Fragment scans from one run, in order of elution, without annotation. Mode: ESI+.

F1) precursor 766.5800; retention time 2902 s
mass       Rel. Int.
---------------------
748.6508   37
723.5491   27
707.5284   164
626.1754   43
625.5487   999
526.3674   38
404.2720   35
390.2771   41
389.2917   54
379.2764   25
378.2700   110
184.0040   412

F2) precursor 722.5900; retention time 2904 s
mass       Rel. Int.
---------------------
186.0774   123
185.0767   275
184.0730   999
124.9996   49

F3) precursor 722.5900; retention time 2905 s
mass       Rel. Int.
---------------------
663.4894   144
364.2337   77
359.2237   27
186.0177   120
185.0121   303
184.0026   999

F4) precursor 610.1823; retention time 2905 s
mass       Rel. Int.
---------------------
498.2748   25
497.2706   105
496.2682   49
441.2093   25
418.9942   86
415.0355   83
400.9836   90
355.0693   999
344.9760   60
299.0611   232
285.0090   362
281.0506   119
268.9776   21
239.0946   138
221.0840   253
167.0551   54
149.0446   118
91.0573    48

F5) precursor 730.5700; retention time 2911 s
mass       Rel. Int.
---------------------
712.6340   269
589.6085   270
392.2903   630
391.2872   999
390.2970   605
341.2771   128
340.2820   208
339.2922   132
184.0174   154

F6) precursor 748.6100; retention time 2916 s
mass       Rel. Int.
---------------------
730.5576   41
385.2732   88
364.2795   232
186.0626   96
185.0435   258
184.0376   999

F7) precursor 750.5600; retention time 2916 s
mass       Rel. Int.
---------------------
732.5851   320
707.5493   214
609.6356   145
412.2778   29
392.2958   373
390.2756   648
387.2944   487
366.2281   20
365.2712   51
364.2646   999
361.2500   169
359.2495   115
266.3153   25
186.0308   45
185.0542   50
184.0284   132

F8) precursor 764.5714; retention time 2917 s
mass       Rel. Int.
---------------------
387.2881   160
378.2734   28
187.0807   34
186.0774   199
185.0766   217
184.0728   999
102.1275   255
95.0851    26

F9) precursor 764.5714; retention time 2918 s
mass       Rel. Int.
---------------------
746.5932   234
705.5607   28
663.5925   27
623.5375   674
609.5792   21
579.6318   87
406.2978   334
404.3545   88
392.3806   47
387.2852   407
379.2247   42
378.2755   999
361.2800   29
359.3419   86
186.0164   104
185.1097   140
184.0273   376

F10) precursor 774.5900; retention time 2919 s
mass       Rel. Int.
---------------------
731.5601   205
633.5793   53
390.2762   111
385.2697   29
186.0189   28
185.0020   117
184.0349   999

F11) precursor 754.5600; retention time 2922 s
mass       Rel. Int.
---------------------
736.5993   307
735.6627   25
695.4905   38
613.6152   332
394.3135   590
393.3058   999
392.3192   655
390.3394   28
365.2761   40
364.2879   31
363.2808   170
362.2785   267
361.2833   158

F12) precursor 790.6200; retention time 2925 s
mass       Rel. Int.
---------------------
747.5477   51
731.5417   26
649.5900   147
605.6153   241
406.3320   41
186.0166   64
185.0272   216
184.0488   999

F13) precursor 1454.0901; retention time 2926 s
mass       Rel. Int.
---------------------
1436.2781  34
1395.2295  79
931.7576   37
930.7708   57
929.7479   64
917.7397   33
903.8198   48
901.7506   25
851.4330   60
818.6318   20
762.7270   96
761.8220   101
760.7218   53
751.5361   58
748.7310   377
747.6586   299
746.8143   90
735.7341   37
734.7037   956
733.4403   110
732.5065   29
722.7974   135
721.6011   225
720.6359   999
708.7158   54
707.6581   80
706.6310   71
705.9549   29
693.7607   30
692.5198   51
480.2696   51
469.7001   24

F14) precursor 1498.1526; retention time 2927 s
mass       Rel. Int.
---------------------
1498.1473  999
1455.2178  92
1439.3629  177
1352.0742  288
1132.9038  80
979.9344   135
975.8192   79
947.8339   134
932.9446   68
881.7111   170
821.8247   71
796.7225   230
792.6127   46
790.7510   160
780.8105   124
766.6971   248
763.5709   118
761.8369   106
749.8846   383
748.7673   65
747.9218   57
736.6273   188
728.8235   139
722.7056   60
716.7579   79
709.5411   121
707.8556   176

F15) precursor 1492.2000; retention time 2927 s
mass       Rel. Int.
---------------------
1433.2065  56
929.7756   82
786.8130   22
774.6809   30
772.6516   112
760.6411   270
748.7053   42
747.6671   76
746.6469   999
745.6934   33
734.7007   27
732.5975   125
720.6278   100

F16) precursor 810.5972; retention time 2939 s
mass       Rel. Int.
---------------------
752.5283   30
751.5665   688
750.5979   71
669.6220   25
627.6387   132
625.5526   85
184.9919   30
184.0012   999

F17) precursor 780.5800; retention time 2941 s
mass       Rel. Int.
---------------------
394.2970   22
393.2951   57
392.2924   38
389.2950   120
388.2918   168
387.2887   91
295.3180   33
294.3157   34
184.0730   999
146.9817   31
121.1010   23
119.0854   22
109.1012   22
95.0854    33
93.0697    24
91.0542    23

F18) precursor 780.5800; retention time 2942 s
mass       Rel. Int.
---------------------
762.6292   342
761.6346   74
721.4971   72
639.5984   480
638.6298   54
637.6022   22
611.5438   34
420.2977   66
419.2949   109
418.3262   69
394.2899   532
393.2875   999
392.3055   719
391.3752   33
390.2758   28
389.3062   290
388.3018   447
387.2964   242
362.2778   22
184.0154   88

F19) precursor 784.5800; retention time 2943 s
mass       Rel. Int.
---------------------
725.5505   126
724.5362   168
643.6011   140
629.5879   160
600.5479   27
184.9867   43
184.0069   999

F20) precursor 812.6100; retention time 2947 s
mass       Rel. Int.
---------------------
794.7057   39
793.6951   25
753.5645   100
752.5675   243
628.5699   52
627.5655   327
184.9872   61
183.9982   999

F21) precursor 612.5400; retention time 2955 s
mass       Rel. Int.
---------------------
596.1849   29
595.4040   134
594.5092   302
580.2462   26
579.1680   82
577.6001   37
576.5568   45
556.5261   27
538.6196   57
520.5405   127
373.0809   48
372.1101   31
371.0503   44
358.0529   151
357.0391   999
356.0559   415
355.0394   562
308.2571   461
307.2602   386
306.2559   42
305.3203   46
290.2228   30
289.3460   26
287.2637   29
286.2120   49
285.1630   73
283.0327   37
282.1359   31
280.9105   45
271.2388   27
270.1906   52
269.1561   87
267.1845   39
264.2852   35
221.0979   40
203.0916   36

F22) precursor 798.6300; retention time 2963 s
mass       Rel. Int.
---------------------
755.5067   54
739.5910   38
657.5957   308
656.6085   41
185.9989   39
184.9950   145
183.9825   999

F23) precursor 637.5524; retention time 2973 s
mass       Rel. Int.
---------------------
629.0656   94
620.4527   52
619.5533   254
601.6032   21
582.3044   43
581.2906   378
563.5764   28
503.0970   33
313.2824   32
311.2744   84
307.2569   999
305.2625   55
289.3384   35
227.1047   25
213.1291   32

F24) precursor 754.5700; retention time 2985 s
mass       Rel. Int.
---------------------
736.6235   84
614.3034   39
613.5961   999
418.3389   25
394.3204   143
393.3138   240
392.3248   157
390.2947   30
363.2972   43
362.2937   66
361.2969   37

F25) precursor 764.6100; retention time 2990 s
mass       Rel. Int.
---------------------
186.0774   101
185.0768   236
184.0731   999

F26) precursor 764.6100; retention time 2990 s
mass       Rel. Int.
---------------------
623.5363   35
378.2530   26
186.0319   107
185.0192   279
184.0295   999

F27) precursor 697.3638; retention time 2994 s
mass       Rel. Int.
---------------------
680.3211   829
340.0325   233
323.3268   999
305.3173   161

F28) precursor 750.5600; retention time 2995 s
mass       Rel. Int.
---------------------
732.5811   285
707.5343   198
609.5202   126
392.2785   277
390.2723   620
387.2836   462
386.2770   24
366.2357   23
365.2425   55
364.2429   999
361.2651   156
359.2255   86
266.2394   32
184.0145   34

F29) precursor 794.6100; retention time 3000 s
mass       Rel. Int.
---------------------
751.5898   23
735.5848   156
654.4050   38
653.6010   999
652.6069   33
639.6406   32
526.3779   27
185.0134   33
184.0321   993

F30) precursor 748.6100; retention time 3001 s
mass       Rel. Int.
---------------------
730.5524   85
607.5919   173
606.6830   23
390.2371   27
385.2851   193
364.9398   26
364.2448   474
186.0141   79
185.0102   225
184.0283   999

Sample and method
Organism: Homo sapiens
Instrument: LTQ Orbitrap Velos
Preparation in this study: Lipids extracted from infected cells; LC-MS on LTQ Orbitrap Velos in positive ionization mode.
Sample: method: lipidomics, positive ionization, LTQ Orbitrap Velos; strain: 2B4; treatment: mock infection; dose: MOI 5; time: 0 h post-infection; material: cells
Project: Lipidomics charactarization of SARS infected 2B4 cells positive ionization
